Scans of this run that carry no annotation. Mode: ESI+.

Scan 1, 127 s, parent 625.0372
ions = [(477.9899, 42), (540.0062, 116), (558.0164, 35), (622.0284, 999), (623.0311, 179)]

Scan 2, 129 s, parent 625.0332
ions = [(477.9893, 40), (540.0070, 105), (558.0164, 35), (622.0285, 999), (623.0315, 181)]

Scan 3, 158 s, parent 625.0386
ions = [(477.9890, 41), (540.0067, 110), (558.0171, 35), (622.0289, 999), (623.0311, 178)]

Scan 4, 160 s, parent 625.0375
ions = [(477.9899, 41), (540.0064, 116), (558.0164, 38), (622.0289, 999), (623.0316, 176)]

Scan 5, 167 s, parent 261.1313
ions = [(131.0007, 159), (149.0131, 33), (261.1306, 999)]

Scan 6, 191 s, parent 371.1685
ions = [(178.0678, 45), (229.9228, 39), (288.4811, 106), (289.4818, 38), (297.4843, 50), (371.1667, 999)]

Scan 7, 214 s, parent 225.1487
ions = [(81.0700, 31), (91.0546, 100), (118.0403, 35), (119.0515, 36), (131.0008, 36), (147.0444, 93), (149.0224, 74), (154.0664, 311), (155.0637, 34), (164.0469, 72), (175.0398, 62), (179.0643, 36), (181.0763, 999), (182.0809, 86), (192.0472, 47), (199.0865, 300), (200.0958, 32), (209.0687, 31)]

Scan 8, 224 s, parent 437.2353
ions = [(255.0639, 134), (274.0383, 144), (277.0471, 999), (278.0496, 185), (283.0482, 37), (293.0119, 59), (311.0257, 53), (329.0352, 37), (375.1202, 35), (437.2358, 131)]

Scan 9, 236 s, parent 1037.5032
ions = [(120.0810, 16), (222.1246, 21), (273.1171, 11), (333.1569, 15), (358.1733, 13), (389.2301, 9), (415.1993, 9), (432.2231, 16), (433.2256, 7), (437.2079, 8), (446.2418, 10), (543.2529, 12), (574.3083, 8), (612.2914, 8), (630.3062, 16), (658.3246, 11), (658.8343, 12), (722.8680, 11), (852.4431, 7), (1022.4954, 7), (1028.5040, 19), (1037.5042, 999)]

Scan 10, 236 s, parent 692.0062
ions = [(101.0704, 97), (120.0816, 896), (159.0897, 121), (183.1119, 145), (186.0874, 92), (198.0866, 102), (216.0958, 134), (222.1227, 161), (255.1085, 95), (256.1442, 137), (284.1415, 123), (333.1567, 116), (358.1747, 175), (415.1981, 142), (452.7406, 117), (516.7709, 100), (649.8203, 98), (650.3209, 111), (658.3333, 999), (658.8381, 692), (659.3369, 233), (659.8364, 122)]

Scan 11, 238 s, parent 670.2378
ions = [(158.9955, 50), (161.0595, 122), (203.0528, 999), (204.0566, 62), (375.1803, 58), (409.2052, 31), (415.1739, 47), (425.1966, 125), (426.1982, 43), (427.2124, 42), (449.1948, 174), (471.2032, 64), (493.1844, 288), (494.1882, 42), (511.1942, 133), (512.1917, 46), (543.1919, 34), (569.1704, 58), (587.1763, 35), (622.0263, 127), (629.2558, 216), (630.2572, 56)]

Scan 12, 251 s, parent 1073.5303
ions = [(177.0540, 18), (214.1286, 11), (273.1204, 17), (342.1408, 12), (355.1758, 20), (386.2109, 12), (388.2028, 13), (441.2495, 9), (497.2394, 9), (584.2706, 14), (656.3304, 9), (664.8499, 11), (685.3369, 9), (852.4724, 13), (865.4900, 12), (1064.5392, 22), (1065.0255, 22), (1070.5200, 11), (1071.0184, 23), (1071.5403, 27), (1073.5315, 999)]

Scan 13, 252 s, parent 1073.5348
ions = [(115.0882, 32), (355.1697, 38), (362.1343, 38), (362.2029, 36), (475.2126, 46), (544.2427, 38), (562.2502, 37), (691.3096, 35), (1069.8705, 29), (1070.5203, 133), (1071.5157, 104), (1073.5334, 999)]

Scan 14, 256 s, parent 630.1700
ions = [(85.0284, 71), (129.0544, 42), (153.0182, 178), (177.0558, 81), (201.0078, 38), (219.0211, 46), (303.0871, 999), (304.0889, 150), (325.0691, 206), (331.1008, 831), (332.1042, 103), (337.0562, 85), (341.0339, 110), (359.0455, 42), (377.0552, 92), (401.0610, 59), (419.0743, 40), (476.1144, 68), (483.1122, 264), (484.1151, 70), (487.1248, 71), (503.0911, 99)]

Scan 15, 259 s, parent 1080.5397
ions = [(271.0566, 39), (1010.6913, 31), (1080.5402, 999)]

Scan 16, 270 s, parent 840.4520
ions = [(136.0752, 193), (147.0441, 56), (147.0775, 117), (185.1638, 195), (213.1607, 291), (217.1342, 179), (244.1304, 999), (245.1316, 210), (261.1299, 63), (337.2289, 50), (341.1841, 60), (376.2259, 100), (408.1934, 51), (452.2282, 49), (502.2845, 71), (530.2931, 54), (652.3423, 52), (652.8398, 132), (733.8752, 59), (734.3699, 119), (816.4389, 58), (840.4501, 72)]

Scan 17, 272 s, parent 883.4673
ions = [(136.0768, 74), (147.0768, 97), (173.1295, 191), (201.1240, 468), (202.1250, 52), (217.1351, 83), (227.1056, 53), (235.1439, 54), (244.1297, 999), (245.1318, 143), (255.1732, 64), (300.1924, 585), (301.1945, 101), (435.2587, 52), (463.2527, 95), (652.3425, 103), (652.8372, 111), (653.3457, 50), (733.8768, 49), (734.3754, 68), (816.4312, 56), (883.4627, 159)]

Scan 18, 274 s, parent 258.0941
ions = [(84.9611, 100), (91.0550, 134), (93.0687, 121), (98.9758, 138), (110.9745, 114), (119.0504, 84), (131.0009, 96), (137.0273, 78), (147.0442, 114), (158.9983, 76), (171.0870, 57), (181.0633, 57), (182.0681, 142), (191.0753, 67), (200.0791, 197), (210.0654, 78), (213.0409, 57), (219.0208, 103), (228.0733, 148), (238.0581, 70), (255.0634, 67), (256.0686, 999)]

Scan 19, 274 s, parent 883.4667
ions = [(147.0795, 51), (173.1276, 44), (183.1512, 44), (201.1227, 122), (211.1443, 61), (226.1602, 46), (244.1282, 220), (245.1335, 61), (300.1912, 98), (311.0811, 184), (312.0875, 40), (333.0627, 205), (334.0629, 43), (355.0386, 52), (419.2212, 78), (531.2086, 103), (532.2164, 71), (575.1957, 999), (576.1990, 222), (577.2142, 71), (718.3415, 45), (881.2366, 41)]

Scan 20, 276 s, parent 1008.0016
ions = [(129.1012, 45), (183.1487, 225), (184.1518, 59), (205.0949, 40), (211.1449, 322), (212.1030, 151), (318.1835, 120), (325.1874, 182), (333.0635, 98), (415.2351, 523), (416.2395, 131), (422.2398, 38), (507.3227, 52), (535.3190, 50), (546.2770, 70), (791.8837, 39), (845.4062, 62), (891.9689, 46), (905.4534, 75), (950.9516, 41), (951.4526, 60), (1008.0037, 999)]

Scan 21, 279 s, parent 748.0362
ions = [(84.0460, 78), (120.0819, 473), (121.0853, 92), (133.0852, 77), (205.0981, 53), (222.1309, 51), (244.1283, 67), (284.1350, 68), (302.1464, 71), (333.1541, 103), (341.1844, 170), (372.1917, 91), (415.2463, 49), (458.2811, 53), (488.2507, 52), (557.2786, 70), (586.3458, 84), (664.3500, 121), (664.8438, 97), (665.3575, 105), (744.4063, 52), (748.0358, 999)]

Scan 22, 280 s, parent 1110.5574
ions = [(120.0799, 27), (222.1254, 9), (333.1615, 16), (347.0723, 12), (372.1915, 23), (421.3517, 12), (429.2100, 14), (439.3593, 13), (440.3589, 13), (446.2427, 21), (557.2788, 13), (586.3342, 13), (626.2962, 13), (644.3015, 11), (645.2988, 11), (664.8598, 14), (892.4236, 12), (1028.5219, 10), (1089.5389, 9), (1102.0190, 10), (1107.5260, 8), (1110.5558, 999)]

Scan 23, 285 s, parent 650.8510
ions = [(70.0672, 104), (155.0812, 161), (173.1287, 260), (183.1507, 153), (201.1230, 556), (213.0871, 176), (217.1349, 80), (230.1145, 999), (231.1190, 169), (245.1287, 77), (252.1350, 213), (285.1185, 84), (300.1931, 352), (337.1190, 97), (337.2267, 335), (338.2302, 84), (365.2186, 319), (399.2035, 95), (581.3433, 97), (594.3217, 149), (595.3324, 90), (609.3420, 130)]

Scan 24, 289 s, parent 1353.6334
ions = [(127.0402, 193), (141.0492, 52), (145.0496, 130), (157.0518, 267), (175.0597, 622), (187.0607, 437), (188.0646, 67), (205.0707, 767), (207.0764, 59), (379.1233, 999), (380.1262, 101), (439.3571, 75)]

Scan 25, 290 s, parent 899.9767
ions = [(166.0534, 368), (197.1276, 288), (227.1034, 187), (230.1130, 494), (265.1222, 452), (296.1969, 435), (331.1633, 340), (395.2646, 298), (397.2448, 171), (430.2306, 174), (455.2622, 193), (491.2172, 999), (492.2201, 232), (496.3143, 190), (583.3199, 542), (584.3291, 235), (608.3401, 212), (626.3480, 273), (707.4089, 430), (708.4175, 178), (725.4189, 959), (726.4241, 335)]

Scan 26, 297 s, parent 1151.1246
ions = [(229.1561, 134), (300.1939, 116), (326.2081, 999), (327.2112, 146), (988.0438, 39), (988.5167, 34), (989.0101, 45), (1151.1198, 84)]

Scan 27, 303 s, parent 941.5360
ions = [(136.0757, 622), (169.1333, 178), (181.0975, 362), (183.1499, 131), (197.1286, 184), (211.1446, 224), (231.1705, 208), (258.1078, 145), (275.1024, 182), (292.1302, 999), (293.1329, 153), (310.2138, 115), (324.2291, 103), (421.1729, 616), (422.1750, 162), (441.3076, 304), (617.2928, 116), (730.3768, 191), (730.9510, 142), (731.4552, 133), (825.9514, 137), (941.5343, 684)]

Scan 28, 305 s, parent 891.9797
ions = [(197.1292, 325), (199.1071, 207), (227.1045, 704), (230.1154, 417), (249.1255, 188), (296.1984, 576), (326.1687, 397), (331.1620, 280), (342.1828, 234), (395.2675, 294), (397.2447, 226), (455.2684, 228), (475.2239, 999), (476.2266, 244), (496.3111, 258), (583.3249, 731), (584.3300, 249), (608.3397, 189), (626.3492, 313), (707.4103, 498), (725.4201, 974), (726.4209, 412)]

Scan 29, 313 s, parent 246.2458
ions = [(70.0666, 44), (88.0768, 127), (102.0924, 44), (106.0874, 95), (184.2075, 23), (202.2199, 34), (228.2350, 292), (229.2374, 26), (246.2455, 999)]

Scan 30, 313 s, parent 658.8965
ions = [(86.0986, 149), (159.0941, 244), (183.1516, 214), (188.0722, 831), (189.0756, 150), (205.0989, 657), (211.1461, 406), (234.1254, 212), (242.1525, 168), (251.1539, 995), (292.1319, 725), (293.1339, 127), (324.2344, 261), (364.2403, 999), (365.2427, 311), (376.2030, 147), (402.1816, 241), (420.1918, 157), (421.2854, 289), (461.2938, 129), (574.3759, 481), (575.3820, 245)]

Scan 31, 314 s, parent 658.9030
ions = [(86.0984, 135), (101.0732, 125), (159.0948, 220), (166.0647, 157), (183.1528, 254), (188.0741, 736), (205.1010, 610), (211.1486, 439), (223.1610, 137), (234.1291, 195), (242.1557, 142), (251.1554, 999), (292.1348, 669), (324.2358, 219), (336.2222, 198), (364.2416, 916), (365.2465, 156), (376.2032, 234), (402.1856, 171), (421.2881, 189), (574.3829, 464), (575.3878, 147)]

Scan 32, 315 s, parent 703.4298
ions = [(70.0672, 266), (86.0986, 927), (136.0781, 999), (169.1379, 280), (181.1018, 362), (183.1537, 271), (197.1334, 324), (199.1853, 985), (211.1492, 253), (227.1795, 731), (231.1757, 897), (258.1128, 469), (292.1349, 756), (293.1383, 187), (390.2487, 219), (404.1465, 207), (421.1808, 416), (457.3145, 183), (534.2680, 197), (644.0230, 189), (647.3539, 480), (648.3597, 280)]

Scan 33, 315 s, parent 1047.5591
ions = [(129.0585, 235), (136.0799, 153), (145.0534, 159), (147.0679, 430), (163.0640, 137), (211.1488, 87), (227.1797, 112), (253.1998, 200), (271.2124, 482), (272.2137, 90), (273.1021, 98), (292.1351, 121), (309.1225, 207), (390.2565, 89), (397.3175, 225), (415.3275, 999), (416.3319, 313), (421.1798, 149), (577.3876, 239), (647.3498, 138), (885.5000, 141), (886.4932, 118)]

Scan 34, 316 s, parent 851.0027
ions = [(70.0670, 133), (86.0981, 211), (169.1363, 681), (170.1403, 94), (183.1523, 310), (197.1313, 152), (211.1477, 386), (231.1737, 619), (324.2342, 201), (338.1407, 532), (409.2148, 588), (410.2192, 137), (437.2112, 999), (438.2136, 204), (441.3143, 405), (442.3179, 112), (550.2957, 363), (551.2992, 116), (607.3165, 168), (630.8492, 118), (679.8804, 98), (711.4041, 101)]

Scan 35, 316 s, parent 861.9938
ions = [(70.0659, 11), (86.0984, 18), (169.1352, 41), (183.1516, 13), (211.1471, 25), (231.1745, 34), (338.1399, 38), (409.2149, 35), (437.2106, 51), (438.2116, 11), (441.3111, 26), (550.2955, 19), (733.4221, 9), (741.9573, 31), (742.4581, 30), (742.9622, 12), (803.9525, 10), (812.4570, 43), (812.9601, 42), (813.4573, 14), (813.9614, 11), (861.9941, 999)]

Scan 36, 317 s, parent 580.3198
ions = [(70.0674, 349), (72.0828, 203), (84.0464, 394), (86.0972, 615), (127.0416, 286), (167.0844, 194), (169.1362, 999), (183.1532, 273), (184.0752, 216), (195.0816, 325), (197.1310, 327), (213.0912, 330), (231.1769, 270), (241.0857, 225), (358.2033, 254), (409.2241, 251), (423.7069, 201), (424.2194, 366), (433.8849, 189), (478.2463, 194), (499.2498, 240), (500.2929, 231)]

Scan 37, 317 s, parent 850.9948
ions = [(70.0659, 144), (86.0977, 248), (169.1346, 999), (183.1498, 386), (197.1304, 206), (211.1453, 372), (231.1722, 711), (324.2293, 175), (338.1377, 681), (339.1380, 102), (367.2355, 102), (409.2104, 573), (410.2146, 197), (437.2064, 995), (438.2107, 223), (441.3091, 374), (442.3136, 121), (550.2903, 341), (551.2942, 119), (607.3116, 152), (630.8461, 98), (683.4008, 124)]

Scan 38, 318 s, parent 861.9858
ions = [(70.0661, 23), (86.0962, 13), (169.1370, 66), (183.1504, 13), (211.1463, 18), (231.1722, 56), (338.1392, 39), (409.2102, 36), (437.2052, 40), (438.2034, 12), (441.3020, 30), (550.2889, 23), (551.2874, 11), (692.4133, 12), (733.4136, 17), (741.9528, 31), (742.4459, 31), (764.4409, 13), (812.4457, 45), (812.9478, 44), (813.4542, 21), (861.9841, 999)]

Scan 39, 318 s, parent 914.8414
ions = [(199.1087, 317), (226.1213, 270), (227.1050, 864), (249.1286, 163), (296.1994, 160), (326.1734, 537), (340.1648, 403), (342.1850, 328), (427.2719, 161), (453.2490, 456), (455.2657, 284), (475.2261, 999), (476.2306, 318), (583.3286, 914), (584.3289, 398), (635.3541, 206), (638.3524, 328), (653.3624, 846), (654.3664, 215), (809.4238, 213), (834.4749, 192), (908.4941, 235)]

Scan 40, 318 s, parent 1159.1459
ions = [(199.1108, 81), (227.1044, 369), (298.1760, 83), (308.1974, 85), (326.1735, 431), (327.1765, 114), (342.1855, 112), (455.2711, 120), (475.2256, 999), (476.2256, 186), (477.2248, 97), (583.3268, 409), (584.3295, 186), (585.2781, 81), (603.2800, 162), (638.3529, 137), (865.4839, 126), (908.4930, 99), (1032.6110, 121), (1057.5431, 542), (1058.5500, 291), (1059.5571, 106)]

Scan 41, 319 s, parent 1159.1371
ions = [(199.1083, 104), (227.1035, 463), (228.1349, 84), (249.1297, 91), (326.1698, 472), (455.2562, 95), (475.2239, 999), (476.2240, 304), (477.2267, 103), (583.3242, 353), (584.3293, 159), (586.2661, 76), (603.2817, 151), (638.3513, 130), (865.4798, 138), (866.4789, 76), (908.4764, 71), (1032.6124, 163), (1033.6012, 113), (1057.5391, 635), (1058.5437, 396), (1059.5352, 199)]

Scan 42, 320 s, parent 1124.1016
ions = [(169.1360, 146), (197.1289, 265), (199.1091, 245), (227.1022, 619), (249.1266, 164), (296.1984, 209), (326.1712, 586), (342.1813, 286), (409.2482, 158), (455.2679, 362), (475.2220, 999), (476.2271, 192), (537.3041, 141), (583.3236, 923), (584.3263, 359), (638.3412, 265), (639.3514, 151), (728.4011, 188), (908.4872, 208), (1057.5386, 334), (1058.5330, 225), (1059.5376, 186)]

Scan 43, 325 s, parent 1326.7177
ions = [(199.1076, 92), (227.1015, 372), (245.1158, 74), (298.1769, 85), (326.1717, 444), (327.1733, 71), (342.1842, 76), (455.2707, 69), (472.2903, 69), (475.2225, 999), (476.2257, 282), (583.3260, 484), (584.3278, 133), (603.2796, 66), (638.3558, 72), (908.4898, 71), (944.5034, 101), (1032.6080, 143), (1033.6119, 65), (1057.5363, 336), (1058.5394, 139), (1059.5518, 97)]

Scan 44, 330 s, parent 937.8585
ions = [(86.0978, 193), (136.0758, 680), (169.1331, 561), (183.1508, 165), (197.1272, 239), (231.1700, 197), (244.1319, 301), (258.1100, 312), (292.1319, 365), (310.2119, 186), (341.1828, 999), (342.1881, 211), (358.1776, 151), (421.1706, 180), (441.3069, 150), (547.2913, 157), (675.8394, 253), (704.3411, 203), (731.4489, 156), (817.4235, 302), (930.5109, 394), (931.5186, 166)]

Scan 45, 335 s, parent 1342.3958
ions = [(227.1039, 424), (296.1956, 113), (300.1921, 120), (326.1703, 526), (340.1601, 117), (342.1793, 163), (395.2652, 102), (455.2651, 199), (475.2211, 999), (476.2220, 276), (583.3237, 683), (584.3265, 244), (638.3497, 298), (639.3552, 89), (707.3986, 92), (908.4830, 94), (1032.6121, 246), (1033.6094, 180), (1057.5337, 435), (1058.5393, 291), (1059.5320, 109), (1072.5814, 92)]

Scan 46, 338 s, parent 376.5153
ions = [(284.0999, 46), (297.0748, 43), (312.0959, 185), (313.1025, 377), (314.1022, 48), (315.0852, 84), (316.0870, 120), (328.0549, 53), (328.0899, 195), (329.0990, 97), (330.1047, 328), (331.1101, 55), (340.0884, 181), (341.0974, 154), (342.1067, 85), (343.0809, 168), (344.0843, 876), (345.0875, 158), (358.1015, 323), (359.1069, 261), (373.1292, 81), (374.1306, 999)]

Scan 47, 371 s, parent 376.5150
ions = [(298.0812, 85), (300.0627, 31), (326.0724, 77), (329.0617, 64), (343.0825, 173), (344.0851, 999), (345.0869, 181), (346.0889, 32), (359.1076, 137), (360.1100, 31), (374.1320, 194)]

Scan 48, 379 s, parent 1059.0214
ions = [(135.0007, 138), (301.0981, 131), (405.3509, 136), (423.3612, 246), (424.3639, 150), (477.1228, 999), (478.1310, 165), (479.1240, 128)]

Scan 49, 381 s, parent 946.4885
ions = [(269.0627, 37), (343.0627, 78), (361.0746, 386), (362.0753, 45), (363.0764, 25), (379.0848, 24), (423.3637, 28), (441.3823, 25), (946.4849, 999)]

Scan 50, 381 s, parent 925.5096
ions = [(127.0385, 103), (141.0177, 143), (145.0494, 338), (159.0296, 47), (163.0620, 70), (163.1477, 50), (177.1629, 73), (189.1636, 76), (201.1624, 58), (203.1802, 135), (205.1597, 67), (205.1935, 46), (217.1947, 109), (365.3203, 45), (405.3529, 220), (406.3559, 90), (423.3628, 999), (424.3662, 332), (425.3688, 65), (567.4056, 111), (581.3845, 55), (599.3936, 66)]

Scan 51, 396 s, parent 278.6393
ions = [(79.0554, 64), (86.0973, 224), (104.1084, 492), (110.9735, 50), (112.9920, 284), (118.9201, 164), (125.0003, 225), (131.0007, 145), (136.9310, 296), (149.0324, 56), (154.9401, 90), (162.9449, 464), (163.9515, 52), (166.0623, 209), (180.9581, 254), (181.0285, 53), (184.0732, 999), (192.9587, 238), (198.9676, 108), (210.9691, 184), (216.9799, 67), (222.0165, 73)]

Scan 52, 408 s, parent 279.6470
ions = [(86.0977, 210), (98.9870, 55), (104.1080, 284), (110.9754, 151), (112.9912, 330), (118.9199, 127), (125.0000, 705), (131.0013, 51), (135.9236, 107), (136.9309, 287), (154.9413, 80), (162.9471, 466), (166.0622, 237), (180.9586, 131), (181.0266, 187), (184.0734, 999), (185.0772, 69), (192.9581, 96), (198.9666, 100), (210.9700, 77), (239.0953, 57), (240.0993, 312)]

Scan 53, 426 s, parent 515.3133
ions = [(86.0972, 49), (104.1073, 399), (146.9823, 215), (184.0736, 45), (313.2745, 265), (314.2781, 34), (415.2219, 34), (459.2483, 999), (460.2525, 169), (478.3289, 48)]

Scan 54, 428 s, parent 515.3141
ions = [(86.0985, 38), (104.1075, 444), (146.9831, 266), (184.0741, 105), (313.2744, 178), (415.2216, 35), (459.2495, 999), (460.2521, 125)]

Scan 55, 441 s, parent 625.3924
ions = [(475.9942, 31), (477.9903, 45), (540.0060, 127), (558.0173, 38), (622.0290, 999), (623.0309, 264)]

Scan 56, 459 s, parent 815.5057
ions = [(184.0735, 387), (229.1420, 67), (337.2725, 128), (373.1909, 118), (491.3785, 85), (617.4102, 43), (635.4155, 57), (644.0201, 43), (673.6179, 46), (815.5120, 999)]

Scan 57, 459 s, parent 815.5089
ions = [(184.0741, 285), (337.2739, 155), (373.1857, 64), (374.1875, 32), (491.3770, 120), (617.4093, 38), (635.4155, 79), (815.5095, 999)]

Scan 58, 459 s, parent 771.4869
ions = [(184.0744, 30), (771.4858, 999)]

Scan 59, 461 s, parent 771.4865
ions = [(184.0726, 69), (195.0045, 45), (341.3003, 39), (771.4859, 999)]

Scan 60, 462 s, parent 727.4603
ions = [(184.0712, 27), (727.4619, 999)]

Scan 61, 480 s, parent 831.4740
ions = [(184.0727, 175), (313.2686, 26), (507.4039, 37), (575.2364, 78), (659.3647, 48), (669.4182, 41), (831.4716, 999)]

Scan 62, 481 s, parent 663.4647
ions = [(184.0732, 246), (185.0774, 56), (622.0384, 43), (663.4653, 999)]

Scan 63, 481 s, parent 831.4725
ions = [(184.0736, 320), (575.2394, 77), (829.0282, 52), (831.4693, 999)]

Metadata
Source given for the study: food metagenome
Instrument: maXis
Preparation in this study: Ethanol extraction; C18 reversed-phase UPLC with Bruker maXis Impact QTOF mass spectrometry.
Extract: ethanol
Method: C18 RP-UPLC, Bruker maXis Impact QTOF
Material: food
Dataset: ONR - Human Diet - QTOF
